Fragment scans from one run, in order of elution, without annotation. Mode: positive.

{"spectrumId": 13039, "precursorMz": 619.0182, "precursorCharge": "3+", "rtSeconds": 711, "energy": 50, "ions": [[1298.3741,1000],[198.5976,748],[1679.4288,711],[218.5919,583]]}

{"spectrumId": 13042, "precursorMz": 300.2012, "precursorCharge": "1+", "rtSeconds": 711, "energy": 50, "ions": [[96.3731,1000],[94.4794,869],[92.5082,867],[153.4612,844]]}

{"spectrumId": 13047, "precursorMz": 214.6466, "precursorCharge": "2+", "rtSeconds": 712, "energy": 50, "ions": [[84.0807,1000],[70.0650,768],[294.2184,542],[228.1710,503],[147.6131,388],[67.0542,385],[152.0708,370],[357.2501,357],[92.0781,263],[90.0549,253],[322.2116,246],[179.1285,225],[124.0766,190],[60.0808,183],[214.6475,181],[153.3631,159],[57.9472,155],[166.6526,155]]}

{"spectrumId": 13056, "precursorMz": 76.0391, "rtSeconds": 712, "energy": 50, "ions": [[76.0393,1000],[62.5427,598],[46.5533,578],[51.9138,556]]}

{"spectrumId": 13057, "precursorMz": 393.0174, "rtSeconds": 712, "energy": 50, "ions": [[142.9479,1000],[322.2536,913],[181.0093,592],[256.9799,496],[124.9365,383],[188.1645,344],[68.0019,325]]}

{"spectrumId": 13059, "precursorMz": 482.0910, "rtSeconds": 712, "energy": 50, "ions": [[137.0464,1000],[56.1580,880],[89.6839,859],[467.1017,857],[81.5208,854],[72.2072,846],[88.2869,845],[77.1188,837],[78.7776,822],[228.4147,800],[158.2178,792],[54.1681,711],[85.7597,697],[84.3532,663]]}

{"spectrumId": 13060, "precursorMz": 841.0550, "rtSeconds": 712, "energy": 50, "ions": [[598.7442,1000],[741.2177,894],[721.1824,815],[437.0769,756]]}

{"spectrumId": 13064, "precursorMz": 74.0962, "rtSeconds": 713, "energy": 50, "ions": [[74.0964,1000],[46.0650,105]]}

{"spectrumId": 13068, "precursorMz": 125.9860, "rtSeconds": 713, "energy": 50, "ions": [[108.0444,1000],[84.9597,825],[105.9456,652],[66.0762,615]]}

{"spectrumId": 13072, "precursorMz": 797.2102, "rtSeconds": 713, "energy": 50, "ions": [[4185.1289,1000],[2650.1038,869]]}

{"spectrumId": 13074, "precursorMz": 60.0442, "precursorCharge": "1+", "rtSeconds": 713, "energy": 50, "ions": [[60.0443,1000],[43.0178,313],[42.0337,10]]}

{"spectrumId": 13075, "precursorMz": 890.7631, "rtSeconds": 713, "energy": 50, "ions": [[836.6973,1000],[866.8572,886],[755.7151,854]]}

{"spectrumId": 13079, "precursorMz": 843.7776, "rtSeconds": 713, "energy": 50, "ions": [[110.0711,1000],[804.0960,379],[129.1014,377],[182.4588,369],[134.3503,352],[130.6858,320],[112.2012,320]]}

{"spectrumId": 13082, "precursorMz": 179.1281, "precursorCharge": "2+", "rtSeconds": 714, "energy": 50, "ions": [[84.0806,1000],[70.0650,486],[228.1703,359],[179.1287,326],[152.0705,321],[92.0781,301],[229.1533,284],[67.0542,260],[147.6124,212],[85.0646,142],[183.1492,141],[340.2224,140],[58.0651,119],[124.0759,109],[60.0808,107],[169.0975,82],[59.0729,82],[96.0811,80],[97.0886,58],[95.0495,55],[142.0862,55],[56.0496,48]]}

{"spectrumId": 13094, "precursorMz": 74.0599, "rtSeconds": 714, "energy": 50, "ions": [[46.0651,1000],[74.0600,59]]}

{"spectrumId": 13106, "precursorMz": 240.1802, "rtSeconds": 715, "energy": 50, "ions": [[75.3375,1000],[93.3617,835],[56.9955,762],[67.2462,715]]}

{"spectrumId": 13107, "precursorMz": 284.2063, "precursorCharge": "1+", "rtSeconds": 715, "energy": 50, "ions": [[162.0555,1000],[62.4934,979],[226.3409,961],[214.5726,958]]}

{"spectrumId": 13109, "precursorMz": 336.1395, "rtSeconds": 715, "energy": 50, "ions": [[84.0445,1000],[126.0549,732],[89.7292,355],[89.9031,334],[228.4249,332],[65.6196,306],[52.2628,301],[63.1013,296],[157.4955,290]]}

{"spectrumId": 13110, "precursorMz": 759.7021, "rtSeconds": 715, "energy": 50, "ions": [[587.1302,1000],[630.3760,957],[501.5652,912],[672.7444,902],[437.2892,883],[746.7736,882],[757.5949,880],[540.4788,857],[462.0215,827],[407.3065,820],[648.8939,776],[546.6079,770],[654.9020,768],[469.9245,728],[530.1433,723],[422.2404,722],[727.1041,715]]}

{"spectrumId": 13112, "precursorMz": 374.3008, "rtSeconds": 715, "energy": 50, "ions": [[94.9253,1000],[221.9465,952],[179.1950,941],[286.1143,892]]}

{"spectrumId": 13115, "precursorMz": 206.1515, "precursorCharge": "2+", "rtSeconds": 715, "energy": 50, "ions": [[206.1518,1000],[58.0651,286],[84.0807,270],[70.0651,140],[241.1542,95],[60.0807,87],[184.1565,40],[128.1072,36],[138.0912,27],[69.0333,24],[59.0728,23],[183.1496,22],[195.1481,21],[67.0541,19],[98.0961,16],[81.0333,14],[102.4677,12],[55.2995,12],[69.1511,12],[126.0521,11],[93.9726,11],[150.4797,11]]}

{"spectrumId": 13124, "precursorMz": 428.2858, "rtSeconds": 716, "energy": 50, "ions": [[70.0654,1000],[428.2913,425],[84.0807,393],[72.0811,335],[136.0625,319],[73.9534,318]]}

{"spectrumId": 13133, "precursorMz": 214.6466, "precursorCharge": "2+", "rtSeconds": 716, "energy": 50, "ions": [[84.0809,1000],[294.2156,740],[70.0650,685],[95.9974,635],[228.1700,600],[136.4591,554],[147.6123,516]]}

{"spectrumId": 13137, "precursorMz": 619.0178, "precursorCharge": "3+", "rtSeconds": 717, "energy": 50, "ions": [[365.2998,1000],[953.2159,973],[197.5143,892],[400.8285,878],[219.9606,750]]}

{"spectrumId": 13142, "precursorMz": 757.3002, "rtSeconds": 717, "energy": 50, "ions": [[110.0713,1000],[84.0805,630],[253.0626,399],[450.8466,395]]}

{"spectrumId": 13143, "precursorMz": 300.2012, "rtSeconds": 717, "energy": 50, "ions": [[136.8546,1000],[90.1550,981],[136.4181,975],[111.6789,948],[155.0088,912],[101.1440,883],[59.2781,877],[102.4426,860]]}

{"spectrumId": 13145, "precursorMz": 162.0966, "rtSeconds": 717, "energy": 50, "ions": [[115.0878,1000],[162.0974,170],[115.9589,116],[99.0234,104]]}

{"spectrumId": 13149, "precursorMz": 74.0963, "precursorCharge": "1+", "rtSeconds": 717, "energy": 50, "ions": [[74.0963,1000],[46.0650,110]]}

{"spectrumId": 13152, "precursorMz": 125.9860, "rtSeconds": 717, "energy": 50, "ions": [[108.0449,1000],[45.5063,613],[58.0761,611],[74.6984,584],[92.2088,580],[43.2976,532]]}

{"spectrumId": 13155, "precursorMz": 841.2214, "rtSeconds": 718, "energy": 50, "ions": [[735.9694,1000],[510.4809,792],[496.4686,697]]}

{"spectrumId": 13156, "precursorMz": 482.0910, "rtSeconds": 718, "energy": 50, "ions": [[98.2752,1000],[311.0176,905],[240.8801,903],[73.7371,880],[157.2540,863],[219.1283,851]]}

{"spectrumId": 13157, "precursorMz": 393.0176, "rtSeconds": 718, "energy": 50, "ions": [[322.2544,1000],[256.9800,621],[142.9485,528],[181.0103,496],[315.2802,385],[308.9527,375],[86.8958,335]]}

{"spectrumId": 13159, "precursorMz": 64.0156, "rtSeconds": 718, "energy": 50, "ions": [[45.2795,1000],[53.9242,924],[43.6991,850],[50.0404,845],[48.8770,806],[60.6892,774]]}

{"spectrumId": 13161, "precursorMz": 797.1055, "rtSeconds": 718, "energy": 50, "ions": [[599.3566,1000],[607.6379,777]]}

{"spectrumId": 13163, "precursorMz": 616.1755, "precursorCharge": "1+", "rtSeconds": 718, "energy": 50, "ions": [[557.1647,1000],[616.1765,917],[498.1497,871],[497.1456,573],[109.9135,268]]}

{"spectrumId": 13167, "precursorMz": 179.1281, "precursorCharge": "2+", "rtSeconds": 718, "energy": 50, "ions": [[84.0807,1000],[70.0650,495],[179.1286,365],[228.1723,361],[152.0705,354],[67.0543,254],[229.1550,229],[92.0784,205],[58.0652,171],[124.0758,161],[85.0645,151],[147.6125,148],[183.1498,143],[97.0889,119],[60.0809,112],[68.0494,97],[340.2244,93],[96.3834,86],[59.0729,82],[188.9530,81],[353.6801,79],[56.0500,76]]}

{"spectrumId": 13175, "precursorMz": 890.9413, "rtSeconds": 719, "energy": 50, "ions": [[767.2101,1000]]}

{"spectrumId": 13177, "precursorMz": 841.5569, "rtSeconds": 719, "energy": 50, "ions": [[812.9467,1000],[706.3771,853],[612.9432,832],[428.5607,727]]}

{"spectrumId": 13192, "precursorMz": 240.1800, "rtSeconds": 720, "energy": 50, "ions": [[82.7877,1000],[81.4692,863],[53.2058,805],[159.0974,790]]}

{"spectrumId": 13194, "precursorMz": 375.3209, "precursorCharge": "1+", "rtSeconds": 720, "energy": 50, "ions": [[120.7424,1000],[129.0185,889],[98.9477,861],[189.1293,860],[128.4260,791],[140.4207,733]]}

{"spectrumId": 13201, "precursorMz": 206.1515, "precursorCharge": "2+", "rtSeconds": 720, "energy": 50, "ions": [[206.1517,1000],[84.0806,426],[58.0650,373],[70.0651,211],[241.1542,116],[60.0807,93],[138.0914,58],[184.1564,57],[128.1063,41],[183.1489,35],[256.4372,33],[405.4136,31],[72.0766,30],[153.6118,28],[405.3033,26],[67.9102,26],[119.7453,26],[362.1538,25],[50.3992,25],[171.8637,25],[59.0910,24]]}

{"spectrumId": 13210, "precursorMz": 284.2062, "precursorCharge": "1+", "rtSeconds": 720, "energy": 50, "ions": [[235.2075,1000],[52.4904,921],[54.5491,916],[56.6900,915],[184.5099,870],[204.2109,870],[116.9758,862],[52.8471,850]]}

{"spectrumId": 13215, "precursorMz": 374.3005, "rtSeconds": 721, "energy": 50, "ions": [[162.1892,1000],[94.4501,977],[95.3331,942],[302.4306,942],[94.4810,917],[74.2494,895],[70.2389,864],[124.3153,852]]}

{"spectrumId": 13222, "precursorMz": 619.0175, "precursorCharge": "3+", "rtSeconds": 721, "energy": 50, "ions": [[1163.8180,1000],[658.6002,954],[216.9720,878],[245.4028,821],[299.6038,813]]}

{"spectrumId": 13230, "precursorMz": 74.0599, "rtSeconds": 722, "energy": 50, "ions": [[46.0650,1000]]}

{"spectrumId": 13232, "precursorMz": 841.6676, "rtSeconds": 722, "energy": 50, "ions": [[432.9628,1000],[508.0498,882],[829.5032,872],[432.8845,818],[565.6342,783],[705.9471,774],[435.3061,754],[484.4142,726],[717.3896,716],[781.1748,702],[440.7634,696]]}

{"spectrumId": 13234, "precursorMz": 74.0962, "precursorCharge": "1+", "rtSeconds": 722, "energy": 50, "ions": [[74.0963,1000],[46.0650,108]]}

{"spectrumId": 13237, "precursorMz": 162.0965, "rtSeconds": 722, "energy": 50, "ions": [[115.0879,1000],[162.0970,132],[87.0736,97],[100.0768,89],[98.0612,74],[86.0657,40]]}

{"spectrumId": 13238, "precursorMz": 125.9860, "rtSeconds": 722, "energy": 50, "ions": [[108.0444,1000],[84.9599,962],[48.4243,914],[120.5470,899],[90.2099,847],[73.6414,830],[91.4233,824],[79.4033,772]]}

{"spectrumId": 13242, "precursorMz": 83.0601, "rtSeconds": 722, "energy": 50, "ions": [[42.0338,1000],[83.0603,407]]}

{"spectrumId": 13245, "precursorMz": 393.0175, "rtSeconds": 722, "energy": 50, "ions": [[322.2547,1000],[142.9479,431],[200.2448,410],[129.7411,376],[68.8256,372],[83.1487,349],[56.2568,348],[154.6369,336],[101.7599,327],[74.4782,323]]}

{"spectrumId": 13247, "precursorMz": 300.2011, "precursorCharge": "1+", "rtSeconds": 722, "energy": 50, "ions": [[287.6910,1000],[70.0498,958],[69.9910,953],[89.1232,936],[119.0563,913],[271.1382,873]]}

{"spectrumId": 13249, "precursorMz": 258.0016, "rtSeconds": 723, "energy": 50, "ions": [[168.0071,1000],[168.9916,442],[209.0334,405],[250.0922,399],[127.0396,371]]}

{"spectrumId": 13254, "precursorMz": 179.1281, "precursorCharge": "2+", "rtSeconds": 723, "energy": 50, "ions": [[84.0809,1000],[228.1720,811],[92.0784,537],[70.0650,448],[67.0544,446],[179.1290,424],[152.0708,412],[153.6135,346],[243.6408,344],[239.6585,335],[319.1486,318],[98.4536,316]]}

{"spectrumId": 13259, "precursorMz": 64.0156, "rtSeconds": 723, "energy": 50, "ions": [[53.5719,1000],[50.5046,941]]}

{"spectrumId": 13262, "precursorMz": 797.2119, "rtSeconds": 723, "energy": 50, "ions": [[497.9148,1000],[656.1171,964],[453.9741,893],[620.8448,863],[681.3000,857],[714.8997,854],[562.9100,853],[532.5433,846],[774.1157,806],[733.1404,803],[790.2142,798],[423.9049,783],[510.3625,777],[400.6524,744],[422.0456,743],[680.5653,717],[401.7554,715],[583.2805,709]]}

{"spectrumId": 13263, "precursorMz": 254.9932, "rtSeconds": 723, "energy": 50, "ions": [[155.9981,1000],[183.0087,957],[164.9987,744],[71.2336,533]]}

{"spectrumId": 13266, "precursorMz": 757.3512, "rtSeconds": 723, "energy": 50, "ions": [[110.0714,1000],[84.0807,651],[129.1021,475],[126.8866,357],[587.1914,353],[416.3966,313],[554.3073,290]]}

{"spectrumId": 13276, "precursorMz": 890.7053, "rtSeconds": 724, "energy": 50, "ions": [[654.3567,1000]]}

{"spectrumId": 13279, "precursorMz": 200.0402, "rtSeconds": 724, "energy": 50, "ions": [[200.0401,1000],[71.9738,518],[57.0967,480],[51.7539,463]]}

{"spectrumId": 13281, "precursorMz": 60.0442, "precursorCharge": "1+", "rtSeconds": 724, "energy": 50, "ions": [[60.0443,1000],[43.0178,332],[42.0338,24],[57.9917,9]]}

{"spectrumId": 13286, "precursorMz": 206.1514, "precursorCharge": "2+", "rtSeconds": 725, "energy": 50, "ions": [[206.1518,1000],[84.0806,354],[58.0650,282],[70.0649,165],[241.1555,92],[60.0807,78],[138.0910,46],[128.1067,40],[57.3402,37],[352.2284,36],[70.4449,35],[227.5696,34],[259.4165,30]]}

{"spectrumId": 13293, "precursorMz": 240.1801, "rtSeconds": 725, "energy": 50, "ions": [[166.0291,1000],[168.0448,603],[212.0333,525],[133.9978,424]]}

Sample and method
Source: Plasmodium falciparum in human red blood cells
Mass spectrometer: Thermo Orbitrap Exploris 240
Strain: PfD7-GFP
Health: infected
Time: 12 h
Material: red blood cells
Dose: 41 µM
This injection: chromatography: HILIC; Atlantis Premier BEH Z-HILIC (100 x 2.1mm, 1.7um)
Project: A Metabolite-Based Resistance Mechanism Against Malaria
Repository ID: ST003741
